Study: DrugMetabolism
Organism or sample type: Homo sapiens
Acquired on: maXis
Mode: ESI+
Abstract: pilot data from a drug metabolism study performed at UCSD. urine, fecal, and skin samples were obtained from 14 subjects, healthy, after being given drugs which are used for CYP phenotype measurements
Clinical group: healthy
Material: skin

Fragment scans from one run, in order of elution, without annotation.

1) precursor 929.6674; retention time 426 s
strong (>30%): 621.4150 737.5057 929.6688
medium (5-30%): 99.0750 117.0846 156.0927 157.1180 175.1302 186.1236 244.1686 273.1876 302.2023 389.2528 447.2907 503.3099 505.3351 563.3815 564.3833 622.4180 679.4603 680.4679 738.4990 795.5348 796.5447 853.5807 854.5983 911.6306 912.6304 926.7032 927.2330 927.6432 928.1605

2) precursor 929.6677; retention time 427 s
strong (>30%): 929.6685
medium (5-30%): 115.0691 117.0866 157.1231 175.1310 186.1195 206.1381 215.1450 233.1711 273.1891 331.2399 389.2595 418.2873 447.2923 448.3089 505.3312 563.3722 564.3563 616.4594 621.4230 679.4595 680.4685 737.5040 795.5336 796.5392 853.5854 854.5847 911.6342 920.6487 927.2238 927.6917

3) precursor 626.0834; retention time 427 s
strong (>30%): 623.0322
medium (5-30%): 622.0288 624.0344
weak (<5%): 99.0746 117.0863 174.0685 175.1308 193.7708 261.1351 540.0076 541.0121 559.0145

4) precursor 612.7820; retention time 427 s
strong (>30%): 87.0388 99.0754 108.0813 117.0867 137.1020 166.1246 175.1310 195.1463 215.1445 233.1737
medium (5-30%): 81.0253 81.0635 101.0917 115.0688 157.1027 157.1182 176.7879 177.1123 185.1179 186.1214 195.8012 196.1353 234.1761 235.1621 244.1609 262.1992 273.1905 282.2063 291.2138 389.2455 389.7713 390.2536 427.2931 447.2907 505.3319 563.3716

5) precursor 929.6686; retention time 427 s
strong (>30%): 679.4695 929.6659
medium (5-30%): 87.0374 117.0871 157.1151 175.1302 186.1216 206.1403 215.1451 233.1722 235.1576 244.1615 273.1877 302.2103 302.7041 331.2273 360.2520 389.2547 447.2935 448.3047 505.3430 561.3581 563.3732 564.3861 621.4129 622.4213 737.4983 795.5398 853.5851 854.5873 911.6310 912.6303 926.6873 927.1934 928.1531

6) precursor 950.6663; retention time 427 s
strong (>30%): 99.0743 117.0868 175.1293 186.1226 215.1425 233.1720 244.1633 273.1854 302.2079 389.2501 418.2927 505.3349 563.3798 621.4241 679.4667 737.5020 795.5363 853.5852
medium (5-30%): 101.0899 115.0700 157.0977 157.1203 206.1346 291.2133 328.7514 331.2248 331.7317 360.2493 447.3072 534.8768 564.3689 622.4276 911.6324 920.6452 921.1542 921.6514

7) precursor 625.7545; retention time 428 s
strong (>30%): 622.0278 623.0311
medium (5-30%): 540.0036 624.0337
weak (<5%): 245.9351 269.9357 309.9522 331.9539 351.9586 393.9712 413.9765 455.9845 475.9924 477.9896 541.0101 558.0153 559.0253

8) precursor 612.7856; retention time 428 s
strong (>30%): 108.0809 117.0871 137.1012 157.1184 166.1245 175.1298 186.1203 195.1451 215.1421 233.1718 447.2947
medium (5-30%): 87.0350 99.0756 100.0804 101.0908 115.0703 157.0987 159.1356 176.1310 177.1170 195.8023 204.1535 224.1646 234.8312 235.1611 291.2136 302.2064 331.2095 389.2496 425.3111 427.3019 429.2829 505.3376 506.3344 563.3813 564.3774

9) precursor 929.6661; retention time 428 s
strong (>30%): 929.6678
medium (5-30%): 117.0881 157.0973 157.1207 175.1315 186.1205 206.1381 215.1452 233.1751 235.1576 244.1647 273.1802 302.2116 331.2060 360.2486 371.2377 389.2543 447.3009 505.3322 563.3758 621.4191 622.4225 679.4626 680.4627 737.5084 738.5129 795.5405 853.5840 854.5939 911.6285 912.6328 920.6381 921.1602 921.6446 927.1847 927.6852

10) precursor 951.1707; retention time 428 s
strong (>30%): 101.0893 117.0847 157.1028 159.1363 175.1304 186.1214 215.1445 233.1750 244.1658 273.1871 291.2123 302.2056 331.2293 360.2486 389.2569 418.2932 447.2991 476.3247 505.3457 563.3715 621.4247 622.4249 679.4606 737.5038 795.5387 853.5823 911.6240
medium (5-30%): 302.7087 313.1978 349.2561 563.4073 738.4984 796.5400 920.6597 921.1406 922.1444

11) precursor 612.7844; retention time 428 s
strong (>30%): 108.0803 117.0867 166.1243 175.1281 215.1487
medium (5-30%): 81.0245 87.0385 99.0759 101.0904 115.0695 118.0889 137.1028 157.0989 157.1191 177.1138 186.1204 195.1488 195.8007 196.1398 204.1522 224.1709 233.1722 244.1645 253.8472 262.1911 273.1899 291.2185 313.2028 331.2108 349.2608 367.2756 389.2463 447.2935 448.3012 505.3310 563.3691

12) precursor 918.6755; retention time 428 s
strong (>30%): 99.0754 101.0905 115.0697 117.0853 157.1155 175.1299 186.1217 215.1432 233.1736 244.1647 273.1861 291.2157 302.2068 331.2254 389.2532 447.2959 505.3330 563.3795 621.4222 679.4622 737.5018 795.5436 853.5894 911.6260
medium (5-30%): 87.0374 159.1355 206.1394 302.7070 360.2511 418.2888 476.3324 622.4219 677.4460 680.4615 738.5006 854.5904

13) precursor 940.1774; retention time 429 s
strong (>30%): 117.0863 166.1223 175.1295 233.1703 291.2153 349.2588 407.2984 938.6240
medium (5-30%): 87.0370 99.0740 101.0917 108.0839 115.0691 137.1025 157.1212 195.1440 204.1537 231.1526 262.1975 263.1911 271.1985 291.7126 320.2386 331.2512 358.7581 378.7799 387.2803 436.3188 541.3920 655.3589 657.4744 713.3893 909.6514 937.6143 937.6679 938.1165

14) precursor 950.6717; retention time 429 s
strong (>30%): 99.0732 101.0897 115.0678 117.0854 157.1198 175.1313 215.1440 233.1722 235.1574 244.1635 273.1864 302.2050 331.2269 360.2485 389.2628 447.2930 505.3440 563.3752 621.4203 679.4608 737.5063 795.5600 920.6541 921.1599
medium (5-30%): 87.0370 157.1004 186.1199 302.7070 331.7316 340.2316 360.7487 418.2924 447.8140 622.4185 680.4607 911.6250

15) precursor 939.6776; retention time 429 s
strong (>30%): 99.0752 101.0915 117.0851 157.1177 175.1319 204.1518 233.1722 262.1943 291.2178 349.2583 937.6234 938.1266
medium (5-30%): 87.0382 108.0810 115.0711 137.1021 159.1306 166.1247 203.0938 231.1593 234.1734 247.0437 290.1546 291.7149 320.7458 387.2886 407.3050 416.8065 445.3296 483.3524 484.2147 503.3737 523.3832 541.3989 599.4387 715.5253

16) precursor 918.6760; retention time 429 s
strong (>30%): 101.0912 117.0863 157.1002 157.1153 175.1285 186.1208 215.1440 233.1732 244.1644 273.1863 302.2076 331.2322 389.2552 447.2931 505.3348 563.3775 621.4161 679.4581 737.4997 795.5432 853.5905
medium (5-30%): 99.0736 115.0702 206.1378 235.1573 264.1813 291.2103 293.2008 302.7064 360.2493 622.4223 680.4641 738.5023 796.5497 854.5942 911.6325

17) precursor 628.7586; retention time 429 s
strong (>30%): 232.1131 628.7609
medium (5-30%): 87.0378 99.0751 101.0893 108.0790 115.0701 117.0869 137.1042 157.1223 174.0743 175.1293 193.7709 194.1040 195.1451 203.0917 204.0867 213.1163 214.1170 233.1104 233.1731 249.0638 261.1303 290.1543 291.1535 291.2123 307.1004 309.2294 328.1815 329.1744 358.2002 380.7527 386.7233 389.2539 447.2949 625.5034

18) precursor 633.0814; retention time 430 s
strong (>30%): 117.0876 175.1277 621.4145 629.4271 629.7631 630.1014 633.0841
medium (5-30%): 99.0730 115.0730 176.1344 204.0866 204.1362 215.1414 232.1147 233.1082 235.1615 244.1655 251.0576 261.1338 291.1539 331.2111 337.2440 348.1996 365.1426 387.2207 407.2995 415.2414 423.1925 447.2869 499.4614 539.2809 563.3748 564.3890 597.3100 622.4199 629.1110

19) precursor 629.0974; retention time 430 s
strong (>30%): 629.0943
medium (5-30%): 99.0750 108.0792 115.0689 117.0853 137.1036 174.0606 175.0910 175.1301 186.1220 193.7687 194.1071 213.7854 232.1111 233.1739 261.1353 262.1360 270.1407 291.1500 291.2194 292.2227 300.1569 328.1850 329.1772 357.1995 358.2049 358.7017 416.2416 447.2979 539.2741 627.5046
weak (<5%): 118.0901 195.1035 203.0998 328.6785 386.2210

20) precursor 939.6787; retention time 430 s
strong (>30%): 101.0907 117.0867 137.1035 157.1176 175.1295 204.1543 233.1742 262.1925 290.1557 320.2335 349.2575 407.3055 937.6180 938.1219
medium (5-30%): 87.0383 99.0747 108.0815 115.0681 166.1260 176.1304 191.0254 224.1620 251.1816 291.2104 309.0969 319.6830 378.2765 416.3071 445.3258 465.3405 483.3563 523.3809 541.3918 599.4267 910.6697 936.6772

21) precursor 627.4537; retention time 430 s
strong (>30%): 117.0862 175.1314 193.7718 261.1353 624.0353
medium (5-30%): 99.0744 115.0709 137.1033 155.0744 174.0675 175.0662 175.0885 194.1019 203.0894 213.1176 232.1103 233.1702 234.1754 247.0445 249.0588 262.1355 264.1810 290.1573 291.1570 291.2073 328.1821 328.6848 357.2002 358.2025 386.2340 386.7243 447.2964 597.3049 623.0305 625.0392 625.5057

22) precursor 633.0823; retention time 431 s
strong (>30%): 99.0736 108.0831 117.0853 175.1298 186.1194 629.4304 629.7651 633.0823
medium (5-30%): 87.0792 101.0901 115.0689 137.1022 166.1232 175.0681 204.0910 215.1445 232.1124 233.1709 249.0587 261.1348 290.1541 291.1745 317.8638 319.1839 389.2470 423.1879 447.2990 505.3275 506.3362 563.3740 600.1543 621.4177 622.4177 628.7417 629.0961 630.0884

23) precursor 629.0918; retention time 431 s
strong (>30%): 117.0863 629.0938
medium (5-30%): 99.0739 101.0904 108.0800 115.0711 137.0981 155.0756 157.1173 166.1246 174.0704 175.0941 175.1296 186.1184 193.7685 194.1035 203.0904 204.0881 213.1188 232.1082 233.1273 233.1757 244.1663 249.0561 261.1334 267.1774 290.1572 328.1754 328.6826 329.1795 357.7090 367.2680 386.2186 389.2464 505.3182 539.2606

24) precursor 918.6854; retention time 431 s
strong (>30%): 99.0752 117.0856 157.1044 157.1187 175.1286 186.1207 215.1444 233.1742 244.1642 273.1861 302.2064 331.2278 389.2549 447.2968 505.3378 563.3761 621.4193 679.4619 737.5001 795.5493
medium (5-30%): 81.0252 101.0908 115.0697 159.1361 235.1564 291.2193 313.1982 331.7286 360.2498 448.3023 564.3837 680.4606 738.5091 796.5381 853.5847 911.6299

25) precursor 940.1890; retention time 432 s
strong (>30%): 117.0850 137.1029 166.1260 175.1298 233.1680 261.1332 262.1952 291.2127 937.6141 938.1265 938.6174
medium (5-30%): 87.0384 99.0765 101.0922 108.0808 115.0715 157.1172 159.1359 195.1495 203.0911 204.1497 215.1560 224.1701 320.2339 320.7467 349.1917 349.2567 350.2577 358.2594 367.2717 378.2826 436.3165 445.3142 465.3323 599.4412 657.4769

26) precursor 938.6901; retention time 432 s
strong (>30%): 87.0381 115.0720 117.0852 157.1175 175.1310 204.1515 233.1718 291.2132 320.2330 934.1455
medium (5-30%): 99.0751 101.0878 137.1053 159.1351 166.1243 173.1147 176.1349 195.1458 231.1563 261.1355 262.1976 349.2598 349.7619 407.2428 407.2955 416.3041 445.3358 465.3351 474.3650 541.3895 599.3972 655.3493 657.4858 773.5627 910.6716 934.6489

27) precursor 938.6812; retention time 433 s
strong (>30%): 115.0712 117.0853 157.1183 175.1298 233.1720 291.2132
medium (5-30%): 99.0744 137.1039 158.1243 159.1346 166.1222 175.0600 204.1510 216.1666 240.1229 253.1852 261.1278 262.1924 320.2336 329.2485 349.7618 367.2682 377.6917 379.3060 436.3198 465.3242 483.3482 599.4278 655.3552 657.4922 772.4454 806.4195 848.7446 895.3331 934.6621 935.1637

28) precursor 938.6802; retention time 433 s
strong (>30%): 99.0748 117.0880 137.1031 157.1176 166.1272 175.1299 233.1765 262.1949 291.2121
medium (5-30%): 87.0385 101.0916 108.0808 115.0693 159.1367 195.1517 204.1488 215.1623 234.1851 261.1324 300.2205 320.2291 320.2581 320.7493 349.2588 349.7620 351.2770 378.2795 387.2696 425.3174 483.3498 503.3674 715.5215 873.0599 934.1542 934.6378 936.6048

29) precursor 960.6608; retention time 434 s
strong (>30%): 960.6630
medium (5-30%): 256.2478 475.2810 679.4612 957.6901 958.1904 958.6675
weak (<5%): 87.0395 99.0503 115.0691 117.0884 157.1171 192.9454 209.1140 215.1596 234.9401 271.1523 279.1790 316.1894 331.7264 340.2380 395.0615 407.2949 438.8323 456.3123 563.3781 580.9113 621.4407 622.4222 644.9683 809.5386 900.2977 909.9548 919.7296 941.3101 957.1841

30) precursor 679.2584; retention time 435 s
strong (>30%): 337.1040 365.1368
medium (5-30%): 338.1088 366.1394
weak (<5%): 367.1361
